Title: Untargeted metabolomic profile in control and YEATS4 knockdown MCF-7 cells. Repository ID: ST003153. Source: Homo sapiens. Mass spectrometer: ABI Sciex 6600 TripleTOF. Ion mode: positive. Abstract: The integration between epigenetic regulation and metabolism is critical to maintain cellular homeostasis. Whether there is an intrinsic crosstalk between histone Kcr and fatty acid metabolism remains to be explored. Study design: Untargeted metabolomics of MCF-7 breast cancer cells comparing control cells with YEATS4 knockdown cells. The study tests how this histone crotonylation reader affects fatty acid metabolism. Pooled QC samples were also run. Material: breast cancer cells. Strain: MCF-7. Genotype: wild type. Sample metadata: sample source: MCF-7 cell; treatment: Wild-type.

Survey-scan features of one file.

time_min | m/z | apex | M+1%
5.59 | 862.459 | 6.0e3 | 70
5.59 | 869.006 | 5.9e3 | -
5.59 | 955.951 | 5.7e3 | 63
5.59 | 698.446 | 5.4e3 | 65
5.59 | 780.452 | 5.0e3 | 74
5.59 | 885.924 | 4.7e3 | -
5.59 | 1184.929 | 4.7e3 | -
5.59 | 844.919 | 4.6e3 | -
5.59 | 967.930 | 4.5e3 | -
5.59 | 1037.959 | 4.5e3 | 73
5.59 | 616.441 | 4.4e3 | 55
5.59 | 1102.923 | 4.4e3 | -
5.59 | 657.441 | 4.3e3 | 60
5.59 | 1008.936 | 4.1e3 | -
5.59 | 762.914 | 4.0e3 | -
5.59 | 938.907 | 4.0e3 | -
5.59 | 926.927 | 3.8e3 | 64
5.59 | 1058.959 | 3.8e3 | -
5.59 | 874.441 | 3.6e3 | 88
5.59 | 915.447 | 3.5e3 | 111
5.59 | 1131.942 | 3.5e3 | -
5.59 | 618.471 | 3.5e3 | -
5.59 | 598.901 | 3.4e3 | -
5.59 | 1049.939 | 3.4e3 | -
5.59 | 954.092 | 3.4e3 | -
5.59 | 1090.945 | 3.3e3 | -
5.59 | 998.934 | 3.1e3 | -
5.59 | 1138.987 | 3.0e3 | -
5.59 | 301.152 | 3.0e3 | -
5.59 | 930.976 | 2.9e3 | -
5.59 | 410.921 | 2.9e3 | -
5.59 | 202.977 | 2.7e3 | -
5.59 | 587.416 | 2.5e3 | 109
5.59 | 628.420 | 2.4e3 | 122
5.59 | 979.910 | 2.3e3 | -
5.59 | 1061.922 | 2.3e3 | -
5.59 | 526.007 | 2.2e3 | -
5.59 | 659.473 | 2.2e3 | -
5.59 | 804.414 | 2.0e3 | -
5.60 | 376.958 | 1.4e4 | -
